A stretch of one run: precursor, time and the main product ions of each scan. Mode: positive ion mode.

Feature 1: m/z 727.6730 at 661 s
(197.9790, 33)
(216.9180, 35)
(226.9531, 96)
(226.9938, 32)
(287.1508, 38)
(297.2468, 35)
(305.1798, 38)
(315.1555, 44)
(320.8605, 81)
(381.1357, 32)
(387.1959, 31)
(389.8503, 39)
(398.8235, 36)
(420.8815, 34)
(463.2557, 60)
(524.8282, 100)
(605.9018, 38)
(642.3556, 35)
(657.3547, 32)
(661.4819, 33)
(678.7735, 36)
(684.9821, 43)
(685.4300, 82)
(687.4404, 35)
(687.5465, 34)
(724.6526, 33)
(725.4288, 39)
(725.5152, 32)

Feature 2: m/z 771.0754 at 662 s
(129.9947, 10)
(158.9630, 10)
(159.1200, 12)
(197.9676, 12)
(216.9248, 12)
(226.9501, 100)
(227.9568, 10)
(257.9565, 11)
(266.9653, 10)
(310.9238, 9)
(353.0568, 11)
(363.9285, 10)
(365.2581, 16)
(388.8493, 9)
(416.2419, 10)
(430.9125, 22)
(469.9119, 12)
(495.8587, 10)
(498.8986, 51)
(499.9003, 16)
(500.9491, 9)
(506.2310, 10)
(566.8885, 37)
(634.8774, 21)
(635.8740, 10)
(701.1769, 10)
(718.4788, 10)
(769.4762, 11)

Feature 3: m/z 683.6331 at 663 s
(117.0922, 49)
(151.1289, 70)
(197.9732, 100)
(226.9492, 70)
(243.9478, 57)
(257.0931, 58)
(265.9618, 59)
(320.8726, 83)
(331.1559, 57)
(341.0480, 51)
(362.9229, 67)
(366.8836, 53)
(394.8911, 52)
(430.9399, 63)
(459.0893, 51)
(498.8983, 52)
(526.8135, 54)
(530.8399, 49)
(553.2869, 65)
(595.6600, 49)
(597.5553, 51)
(597.9153, 75)
(600.2430, 53)
(613.3245, 54)
(615.3479, 59)
(620.4497, 52)
(652.0092, 53)
(652.9087, 52)

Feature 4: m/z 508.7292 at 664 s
(141.1272, 23)
(142.0589, 24)
(189.0093, 23)
(200.1035, 25)
(201.0418, 28)
(256.3004, 24)
(270.3076, 25)
(272.3231, 25)
(272.9868, 28)
(284.3351, 23)
(306.8900, 27)
(315.1548, 24)
(374.8781, 31)
(399.1405, 25)
(411.1626, 24)
(433.2536, 27)
(438.2427, 42)
(439.1543, 23)
(441.2957, 100)
(442.2936, 70)
(443.6605, 30)
(453.7903, 42)
(464.2702, 28)
(471.8547, 29)
(505.2876, 36)
(506.5321, 61)
(506.5680, 36)
(507.0500, 25)

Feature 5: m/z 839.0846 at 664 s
(129.9873, 10)
(226.9515, 100)
(227.9572, 16)
(234.9425, 9)
(244.9616, 8)
(247.2057, 9)
(265.9589, 12)
(294.9491, 13)
(336.9213, 9)
(362.9196, 13)
(363.9319, 9)
(375.2112, 9)
(388.8646, 10)
(405.8344, 9)
(406.3356, 10)
(428.8996, 9)
(430.9096, 26)
(441.3054, 13)
(469.9290, 10)
(498.9044, 17)
(500.8906, 8)
(566.8959, 14)
(634.8682, 17)
(702.4940, 9)
(702.8589, 22)
(770.8427, 22)
(772.5499, 9)
(808.0202, 9)

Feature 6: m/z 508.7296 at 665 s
(167.1524, 47)
(200.0925, 43)
(242.2912, 46)
(256.2561, 39)
(270.3112, 46)
(284.2945, 54)
(301.9763, 40)
(306.1187, 67)
(319.1343, 37)
(320.6787, 38)
(323.8719, 42)
(363.0485, 42)
(389.8662, 39)
(395.8051, 45)
(433.7513, 49)
(436.2161, 50)
(437.2346, 58)
(438.2281, 45)
(441.2546, 36)
(441.2948, 100)
(448.2619, 50)
(449.3747, 39)
(469.3304, 36)
(471.3065, 47)
(471.8034, 64)
(474.3133, 51)
(501.8358, 46)
(507.2030, 36)

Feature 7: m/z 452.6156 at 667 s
(122.0987, 66)
(129.9851, 51)
(155.1670, 53)
(158.9655, 100)
(184.8829, 50)
(228.2337, 63)
(256.2753, 81)
(257.2605, 73)
(267.1476, 57)
(267.9775, 61)
(315.1695, 53)
(320.8642, 53)
(336.8358, 54)
(367.1927, 57)
(385.2314, 64)
(386.2684, 60)
(393.2128, 61)
(405.2862, 69)
(408.3803, 96)
(413.2505, 49)
(450.2948, 63)

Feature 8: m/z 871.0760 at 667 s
(201.0763, 7)
(226.9526, 32)
(227.9570, 7)
(315.1509, 12)
(319.1380, 7)
(319.2339, 7)
(325.0763, 7)
(336.9271, 7)
(362.9248, 8)
(415.8728, 7)
(426.8179, 7)
(430.9172, 10)
(438.5005, 90)
(439.5034, 20)
(441.2973, 75)
(442.3008, 12)
(453.2932, 7)
(455.3127, 100)
(456.3188, 15)
(457.3210, 8)
(566.8807, 10)
(664.9008, 8)
(702.8616, 8)
(719.7545, 7)
(731.7448, 7)
(737.8932, 7)
(803.4922, 7)
(869.5638, 11)

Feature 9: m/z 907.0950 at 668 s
(111.1160, 9)
(158.9613, 22)
(165.1617, 11)
(197.9782, 9)
(226.9501, 100)
(228.9667, 10)
(265.9543, 15)
(342.0215, 9)
(362.9243, 17)
(430.9136, 25)
(441.5250, 9)
(455.3172, 26)
(456.3164, 25)
(471.2706, 11)
(498.9048, 12)
(548.7924, 10)
(566.8811, 10)
(634.8788, 12)
(702.8554, 34)
(770.8544, 21)
(772.8196, 10)
(838.1855, 11)
(886.7666, 9)
(903.5717, 19)
(904.5709, 26)
(904.7141, 9)
(905.5555, 13)
(905.5950, 12)

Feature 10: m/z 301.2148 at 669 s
(109.1012, 46)
(129.0586, 50)
(133.0847, 55)
(184.8869, 33)
(185.8870, 44)
(186.8839, 54)
(195.0661, 46)
(201.1287, 61)
(213.1427, 43)
(231.1664, 50)
(253.2097, 44)
(258.0222, 62)
(283.1747, 55)
(284.1793, 51)
(293.8603, 50)
(299.1024, 65)
(299.1397, 61)
(299.1852, 56)
(299.2129, 100)
(301.2141, 40)

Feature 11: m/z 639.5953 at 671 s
(108.0786, 79)
(129.9863, 78)
(140.0670, 44)
(158.9631, 73)
(159.9657, 53)
(215.0925, 50)
(226.9471, 82)
(232.1254, 61)
(232.9819, 47)
(265.9575, 57)
(301.2103, 55)
(311.2864, 51)
(336.9182, 62)
(353.3419, 47)
(362.9273, 72)
(364.9322, 50)
(378.8905, 66)
(391.1868, 47)
(406.1805, 48)
(442.2881, 50)
(567.3074, 47)
(569.3124, 100)
(570.3357, 53)
(607.4106, 50)
(637.3754, 61)
(637.4128, 84)
(637.4631, 51)
(637.9620, 51)

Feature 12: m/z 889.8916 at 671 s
(174.9334, 7)
(184.8948, 10)
(226.9466, 27)
(228.9474, 7)
(283.2673, 7)
(286.0737, 8)
(317.2011, 8)
(329.1686, 8)
(345.1249, 8)
(362.9210, 8)
(371.1806, 8)
(388.8424, 8)
(438.4973, 16)
(439.5184, 8)
(453.4800, 9)
(455.3086, 100)
(456.3105, 37)
(456.8503, 8)
(457.3159, 11)
(465.2135, 8)
(472.8997, 9)
(473.3437, 8)
(508.8627, 10)
(582.4533, 8)
(585.7905, 8)
(651.8719, 10)
(703.8926, 9)
(887.5264, 12)

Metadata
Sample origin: Cyanobacteria
Instrument: maXis
Preparation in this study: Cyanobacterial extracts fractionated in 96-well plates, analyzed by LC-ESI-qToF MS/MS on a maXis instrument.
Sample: method: LC-ESI-qToF MS/MS, maXis
Title: Cyanobacteria
